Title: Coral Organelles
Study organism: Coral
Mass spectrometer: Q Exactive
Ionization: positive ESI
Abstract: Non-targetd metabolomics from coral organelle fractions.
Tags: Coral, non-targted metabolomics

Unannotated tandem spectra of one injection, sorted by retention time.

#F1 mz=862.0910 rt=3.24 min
strong (>30%): 241.0658
medium (5-30%): 181.0460 644.0253 243.0779 242.0723 643.9495 242.0305 442.9354 426.9060 651.3857 345.2239 162.0972
weak (<5%): 159.0713 307.2057 478.2450 427.2867 622.0463 695.2977 156.0923 400.2545 482.9548 241.1119 387.7614 427.8854 826.0773 164.0998 239.1632 435.9193

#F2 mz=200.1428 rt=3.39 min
strong (>30%): 200.1428 170.0960 171.1023
medium (5-30%): 172.1062 157.0896
weak (<5%): 143.0731 175.0616 184.1102 158.0638 158.0928 147.0631 144.0712 119.0712 121.0979 168.0770 146.0597 174.9754 171.0365 173.1095 163.0304

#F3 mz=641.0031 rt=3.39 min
strong (>30%): 602.0243
medium (5-30%): 640.9991 281.8623 539.0176 267.1650 195.1099 619.9796 582.0132 156.1036 314.0333 603.0272 190.1227 604.0786 591.3196 119.0804 621.9185 355.0320 637.3858 136.0779 221.1228 637.6537 636.8901 420.7425 506.3063 396.3484 637.9793 455.9778 206.1136

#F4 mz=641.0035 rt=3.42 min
strong (>30%): 602.0248
medium (5-30%): 641.0043 156.1047 195.1118 603.0300 632.9040 540.0081 487.5553 562.0089 520.0115 447.2320 494.3231 383.9570 267.1659 601.9417 638.8610 239.1411 98.0625 159.0719 196.1122 372.2212 252.1609 433.9319 436.9843 582.0063 327.6518 602.8725
weak (<5%): 355.2220

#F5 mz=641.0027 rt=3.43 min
strong (>30%): 602.0210
medium (5-30%): 138.0921 195.1168 455.9792 636.1207 190.1218 214.1270 603.0303 622.0268 156.1012 136.0732 156.0740 582.0107 128.0677 282.1833 562.0101 178.1202 516.3457 378.2369 335.2180 373.9630 237.1616 155.9381 235.1454 221.1256 412.0607 426.2695 518.0016

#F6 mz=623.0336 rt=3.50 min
strong (>30%): 540.0035 623.0303 477.9867 558.0142
medium (5-30%): 475.9922 393.9685 455.9854 413.9744 415.9712 541.0068 331.9517 351.9571 457.9802 289.9422 269.9353 395.9646
weak (<5%): 329.9556 353.9525 290.9255 559.0201 291.9382 373.9639 245.9353 287.9439 478.9847 125.9917 333.9503 247.9330

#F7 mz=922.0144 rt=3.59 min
strong (>30%): 922.0121
medium (5-30%): 156.1019 195.1122 128.0715
weak (<5%): 98.0588 157.1089 180.1014 789.9854 489.2967 920.0598 915.3339 162.0887 138.0876 779.7464 735.6823 136.0750 330.7122 584.6902 164.1087 265.1560 282.1531 190.1264 864.5553 768.7057 155.0867 644.8345 837.5222 898.0469

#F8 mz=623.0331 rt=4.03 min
strong (>30%): 540.0053 623.0321 477.9885 558.0160
medium (5-30%): 475.9918 393.9695 455.9856 413.9771 331.9507 541.0078 415.9733 351.9582 457.9797 289.9431 333.9480
weak (<5%): 478.9840 125.9909 395.9616 269.9343 373.9637 291.9380 292.9231 329.9565 352.9418 353.9536 290.9273 309.9530 411.9819

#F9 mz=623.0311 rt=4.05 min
strong (>30%): 540.0066 623.0334 477.9908 558.0181
medium (5-30%): 475.9940 393.9710 455.9888 415.9726 413.9776 331.9558 541.0076 351.9577 289.9450 353.9566 457.9850 287.9483 395.9687
weak (<5%): 478.9911 349.9650 373.9675 329.9587 559.0211 290.9273 274.9329 333.9524 248.9817 125.9915 311.9511

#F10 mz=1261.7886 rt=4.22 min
strong (>30%): 644.0132
medium (5-30%): 1171.7419 1227.3247 645.0104 1140.9323 1259.5093 1215.9930 1258.8020 474.2861 1243.9552 1168.5066 378.2250 1259.2577 239.1316 1257.6333 1129.0322 1203.7107 1215.5021 621.8845 646.0117 1258.6057 645.0602 755.4988 1233.4452 1214.6230 574.6492 1221.1260 586.9054

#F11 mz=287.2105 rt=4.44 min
strong (>30%): 219.1714
medium (5-30%): 203.1448 220.1761 161.1323 108.0824 248.2036 220.0485 224.9222
weak (<5%): 117.0747 219.9341 249.1242 105.0693 171.0780 219.0199 145.0994 179.1364 185.0592 206.9083 227.0873

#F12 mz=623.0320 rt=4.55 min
strong (>30%): 540.0056 623.0320 477.9871 558.0164
medium (5-30%): 475.9944 393.9686 455.9870 413.9755 331.9522 541.0102 415.9719 351.9591 289.9428 353.9542 457.9792 559.0220 269.9360 478.9859 290.9270 291.9384
weak (<5%): 395.9667 125.9916 329.9566 333.9509 391.9726 373.9635 287.9469 309.9479

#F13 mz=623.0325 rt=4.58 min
strong (>30%): 540.0059 623.0336 477.9893 558.0175
medium (5-30%): 393.9702 475.9939 455.9862 413.9752 415.9711 541.0093 331.9531 351.9598 289.9435 457.9839 353.9560 373.9626 269.9371
weak (<5%): 333.9477 290.9270 287.9456 395.9649 559.0192 352.9419 329.9586 478.9865 125.9921 416.9577 391.9736

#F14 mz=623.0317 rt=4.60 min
strong (>30%): 540.0065 623.0320 477.9896
medium (5-30%): 558.0169 393.9706 475.9935 455.9866 413.9750 415.9733 331.9526 541.0086 351.9601 457.9825 289.9427 478.9923
weak (<5%): 290.9260 333.9470 329.9580 291.9391 353.9550 125.9917 559.0193 373.9649 287.9467 395.9644 311.9464 391.9754 352.9454

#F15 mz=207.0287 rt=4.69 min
strong (>30%): 149.0225
medium (5-30%): 150.0242 121.0271 167.0376
weak (<5%): 122.0294 191.0499 133.0752 119.0846 170.0737 191.0125 109.0582 113.9430 105.0352 131.9712 166.1249 138.0550

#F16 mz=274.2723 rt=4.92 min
strong (>30%): 274.2715
medium (5-30%): 106.0885 256.2621 257.2668
weak (<5%): 217.0474 102.0929 197.1423 161.0192 131.0018 161.0616 209.1307 230.2330 159.0788 176.9396 209.0681 250.9346 193.0320

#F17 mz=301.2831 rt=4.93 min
strong (>30%): 240.2304
medium (5-30%): 241.2346 183.1752 237.1010
weak (<5%): 268.9731 270.9678 269.9714 97.9950 147.9901 296.9755 147.0693 201.0490 199.0303 212.2099 114.0980 245.0687 250.9336 212.1455

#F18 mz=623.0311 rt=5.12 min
strong (>30%): 540.0035 623.0302 477.9861 558.0147
medium (5-30%): 393.9679 475.9910 455.9833 413.9729 415.9694 331.9510 541.0061 351.9573 457.9847 289.9409 478.9865
weak (<5%): 291.9377 395.9631 373.9602 287.9464 559.0186 290.9277 333.9450 274.9295 311.9441 353.9538 329.9563 371.9614 125.9900

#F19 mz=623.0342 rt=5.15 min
strong (>30%): 540.0048 623.0333 477.9874 558.0150
medium (5-30%): 475.9920 393.9677 455.9858 415.9694 413.9729 541.0065 331.9495 351.9567 289.9382 457.9799 269.9335 291.9375 559.0215 353.9544 478.9856
weak (<5%): 329.9564 267.9360 352.9438 373.9626 290.9261 287.9467 333.9462 395.9626 311.9439

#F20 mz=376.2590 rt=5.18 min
strong (>30%): 376.2569 209.1277 292.2032
medium (5-30%): 302.1864 218.1296 275.1811 293.1780 208.1460 126.0545 303.1651 358.2527 326.8801 273.9613 157.0690 238.0546 317.1167 125.0753 210.1067
weak (<5%): 277.0495

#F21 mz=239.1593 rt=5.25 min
strong (>30%): 233.1041 197.0856 234.0988 157.1016
medium (5-30%): 110.9533 233.2649 216.9761 177.0560 236.0997 183.1173 214.9993 216.1034 227.8720 159.0294 206.1244

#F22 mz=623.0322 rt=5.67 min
strong (>30%): 540.0059 623.0338 477.9887 558.0165
medium (5-30%): 393.9696 475.9925 455.9857 415.9707 413.9747 331.9520 541.0100 351.9604 289.9434 457.9840 269.9357
weak (<5%): 559.0178 287.9441 352.9426 353.9546 329.9568 478.9789 291.9361 395.9658 373.9622 349.9626 416.9572 125.9906 333.9439

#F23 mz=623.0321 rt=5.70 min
strong (>30%): 540.0052 623.0324 477.9886 558.0172
medium (5-30%): 393.9693 475.9921 455.9865 413.9764 415.9727 331.9520 541.0087 351.9583 289.9429 457.9833 287.9459 329.9578 373.9652 478.9853
weak (<5%): 559.0167 353.9557 269.9345 291.9355 290.9281 333.9501 125.9931 349.9616 309.9509 411.9799

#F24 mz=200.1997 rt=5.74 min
strong (>30%): 200.1985
medium (5-30%): 102.0926 145.1055 166.9471 121.0325 111.9690 115.0553 101.9463 100.0765 95.0812 116.1038 146.9585 131.9725 109.1000 148.9532

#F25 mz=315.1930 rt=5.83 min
strong (>30%): 187.1098
medium (5-30%): 188.1145 171.0780 213.1318 131.0834 315.1934 209.1228 213.1028 129.0728 251.1840 148.0836 199.1104 247.0394 211.0989 143.0855 171.1089 147.0816 197.1514 217.1491 166.8630 227.1403
weak (<5%): 173.1313 214.1289 205.1176 173.1012 280.0207 179.0808 145.0615

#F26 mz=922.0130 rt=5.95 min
strong (>30%): 922.0164
medium (5-30%): 297.2033 298.2022
weak (<5%): 644.0046 298.1727 283.1568 399.1783 301.1397 313.2812 677.2516 679.9920 600.7283 613.0771 298.1227 894.3455 622.0457 537.0345 304.2623 625.8404 141.1012 736.1492 737.8854

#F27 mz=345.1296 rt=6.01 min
strong (>30%): 303.0822 149.0238
medium (5-30%): 345.1313 304.0878 150.0261 245.0757
weak (<5%): 305.0875 121.0293 167.0414 215.0776 205.0908 233.1475 124.9833 304.0525 225.1113 293.9490 246.0738 107.0409 303.0275 209.0020 279.1480 105.0307

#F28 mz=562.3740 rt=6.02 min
strong (>30%): 104.1063 562.3677
medium (5-30%): 132.1024 345.1328 133.1005 356.9819 105.1126
weak (<5%): 253.1405 128.0597 331.2124 297.0716 195.1259 340.9622 225.1617 296.8850 266.0501 414.2468 215.9665 449.1960 341.2449 342.9655 221.0554 229.9948

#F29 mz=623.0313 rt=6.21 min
strong (>30%): 540.0054 623.0326 477.9895
medium (5-30%): 558.0162 475.9925 393.9693 455.9863 413.9732 415.9717 541.0109 331.9530 457.9798 351.9583 353.9546
weak (<5%): 289.9415 290.9286 333.9475 395.9673 125.9920 559.0172 391.9733 291.9387 478.9760 245.9353 269.9358 204.9744 329.9539

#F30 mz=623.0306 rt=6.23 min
strong (>30%): 540.0032 623.0295 477.9861 558.0134
medium (5-30%): 393.9688 455.9870 475.9924 415.9690 331.9512 541.0062 413.9718 351.9569 289.9390 269.9340 457.9796 287.9441 559.0164
weak (<5%): 395.9653 349.9610 333.9447 311.9432 291.9373 353.9540 478.9834 391.9714 329.9562 373.9595 274.9285

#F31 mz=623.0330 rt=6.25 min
strong (>30%): 540.0065 623.0242 477.9872 558.0136
medium (5-30%): 475.9921 393.9673 413.9768 455.9819 415.9691 331.9519 541.0048 351.9557 457.9837 289.9355 290.9265 269.9356
weak (<5%): 287.9528 559.0223 292.9194 353.9534 291.9346 352.9407 478.9902 395.9656 311.9510 416.9554 373.9643 329.9545

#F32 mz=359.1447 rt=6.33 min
strong (>30%): 359.1444
medium (5-30%): 303.0811 149.0254
weak (<5%): 304.0872 105.0314 297.0625 150.0341 261.0464 163.0666 305.0885 247.0143 245.0753 109.0997 147.0869 278.1248 329.7984 212.9439 246.0699 310.9019 213.0935 193.0097 200.0298 312.3277 261.1296

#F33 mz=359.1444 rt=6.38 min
strong (>30%): 359.1491
medium (5-30%): 303.0848 149.0191 301.1411 275.1539
weak (<5%): 304.0949 302.1389 176.0692 276.1523 255.1110 111.1145 155.0587 163.0794 245.9270 161.1129 228.0744 236.0273 166.9297 167.0396 300.0318 257.1537 280.1758 173.1239 244.1060 319.0122 156.9940 241.1551 247.0183

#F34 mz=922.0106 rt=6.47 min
strong (>30%): 922.0040 301.1398
medium (5-30%): 302.1365 311.1278 874.9363 352.7659 169.0353 393.2344 919.9099 620.8641 149.8912 319.1208

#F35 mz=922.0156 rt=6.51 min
strong (>30%): 922.0070 301.1388
medium (5-30%): 789.9683
weak (<5%): 251.1175 643.9904 302.1337 574.9234 226.9626 299.2039 504.8266 566.9402 677.9829 656.2921

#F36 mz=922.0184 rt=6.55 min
strong (>30%): 922.0093 301.1398
medium (5-30%): 644.0070 297.2426 227.1337 173.1308 125.0921 302.0928 253.1180 423.1281 250.1526 562.9417

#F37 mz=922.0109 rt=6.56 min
strong (>30%): 922.0102 301.1395
medium (5-30%): 644.0092 232.9899 351.1970
weak (<5%): 382.1579 434.2060 488.3009 638.6324 677.9775 684.5316 217.0901 588.1411 279.2046 307.0950 308.1790 786.9897

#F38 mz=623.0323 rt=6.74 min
strong (>30%): 540.0060 623.0325 477.9882 558.0173
medium (5-30%): 475.9917 393.9673 455.9858 415.9710 413.9761 541.0087 331.9518 351.9592 289.9439 457.9827 291.9362 373.9644 353.9536 478.9871
weak (<5%): 395.9694 333.9458 329.9576 309.9489 269.9356 125.9915 349.9637 290.9257 559.0194 494.0058

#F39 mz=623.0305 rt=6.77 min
strong (>30%): 540.0029 623.0302 477.9868 558.0128
medium (5-30%): 475.9906 393.9693 455.9873 415.9705 413.9753 541.0052 331.9539 289.9432 457.9810 287.9470 351.9569 559.0154 125.9897 478.9839
weak (<5%): 373.9604 269.9358 395.9652 329.9546 290.9240 349.9640 602.0236 333.9485 416.9546 353.9544

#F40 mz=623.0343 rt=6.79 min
strong (>30%): 540.0057 623.0318 477.9891 558.0165
medium (5-30%): 393.9699 475.9926 455.9866 415.9708 413.9771 541.0102 331.9534 351.9579 289.9424 457.9842 290.9286 395.9680 478.9887
weak (<5%): 559.0189 269.9383 329.9551 287.9427 125.9906 494.0006 353.9559 245.9365 411.9805 291.9374 333.9458

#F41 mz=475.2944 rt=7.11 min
strong (>30%): 251.0473 307.1068 363.1688
medium (5-30%): 308.1111 364.1735 252.0494
weak (<5%): 419.2326 309.1158 253.0495 147.1109 175.0179 365.1861 420.2283 292.0714 361.2285 363.0974 308.0653 307.0204 169.0800 389.2453 251.1630 309.0623

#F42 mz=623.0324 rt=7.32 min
strong (>30%): 540.0048 623.0314 477.9873 558.0157
medium (5-30%): 393.9676 475.9923 455.9856 413.9752 415.9707 541.0071 331.9514 351.9595 289.9425 478.9887 457.9848 329.9571
weak (<5%): 287.9467 291.9392 353.9624 373.9629 125.9905

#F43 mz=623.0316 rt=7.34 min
strong (>30%): 540.0047 623.0327 477.9896
medium (5-30%): 558.0153 393.9687 475.9905 455.9880 415.9709 331.9534 413.9772 541.0079 351.9575 289.9407 290.9258 395.9676
weak (<5%): 333.9465 353.9536 457.9825 416.9615 478.9823 329.9579 559.0192 287.9447 309.9502 291.9412 352.9427 391.9743 204.9726

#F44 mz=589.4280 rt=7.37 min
strong (>30%): 589.4274
medium (5-30%): 217.0511 278.0865 231.0484
weak (<5%): 307.2742 217.0130 291.1626 121.0577 256.8883 95.0826 422.7585

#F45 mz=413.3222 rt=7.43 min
strong (>30%): 413.3219
medium (5-30%): 399.2089 399.8458 400.1658
weak (<5%): 142.9954 400.4874 198.9921 198.0439 141.0429 400.8166

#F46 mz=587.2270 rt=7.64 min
strong (>30%): 587.2307
medium (5-30%): 483.2131 527.2213 543.2449 512.2064 485.2247 528.2075 349.1204 500.2210 482.2110 544.2379 134.0603 149.1068 511.2148 238.1859 276.0059
weak (<5%): 484.2225 163.0681 321.2346 370.9839 204.9742 557.9970 240.2402 164.1529 327.2070

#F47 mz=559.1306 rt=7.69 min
strong (>30%): 559.1301
medium (5-30%): 301.0584 225.0423 357.0700 226.0418 287.0089
weak (<5%): 301.2092 300.0597 224.0595 355.0698 285.0102 302.0654 169.0625 268.9816 358.0697 197.0790 227.0448 284.9659 373.0998 281.0265 360.0249 299.0596 386.1762 476.8403 227.0648 209.0256 326.0968 357.0139

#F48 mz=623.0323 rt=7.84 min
strong (>30%): 540.0070 623.0318 477.9915 558.0205
medium (5-30%): 475.9949 393.9722 455.9899 415.9739 413.9779 331.9544 541.0109 351.9631 289.9421 457.9862 287.9476 478.9869 290.9299 269.9367
weak (<5%): 125.9949 373.9711 395.9651 329.9597 414.9645 416.9610 291.9424 311.9496 349.9665 411.9820

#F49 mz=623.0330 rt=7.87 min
strong (>30%): 540.0052 623.0316 477.9895 558.0179
medium (5-30%): 393.9705 475.9949 455.9847 541.0086 331.9531 413.9740 415.9724 329.9538 351.9596 457.9794 289.9393
weak (<5%): 395.9663 245.9371 290.9285 291.9367 269.9347 411.9807 287.9489 493.9984 248.9806 309.9507 125.9904 495.9970 414.9709

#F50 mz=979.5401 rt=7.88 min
strong (>30%): 979.5417
medium (5-30%): 677.3120 705.3470
weak (<5%): 706.3503 678.3105 405.1339 817.4763 347.0954 359.2586 332.2326 515.2589 331.2283 679.3189 360.2582 516.2644 707.3754 285.2222 201.1684 145.0497 267.2140 543.2844 121.1024 544.2941 173.1257 185.1281 365.1010

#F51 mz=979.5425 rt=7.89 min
strong (>30%): 979.5431
medium (5-30%): 677.3137 705.3441 678.3181 706.3534
weak (<5%): 405.1400 515.2596 817.4836 818.4935 331.2251 347.0940 707.3574 677.2511 119.0849 201.1620 215.1832 405.0845 147.1209 365.0964 679.3079 819.4924 543.2936 197.1333 360.2660 381.2904 117.0657 286.2242 359.2641
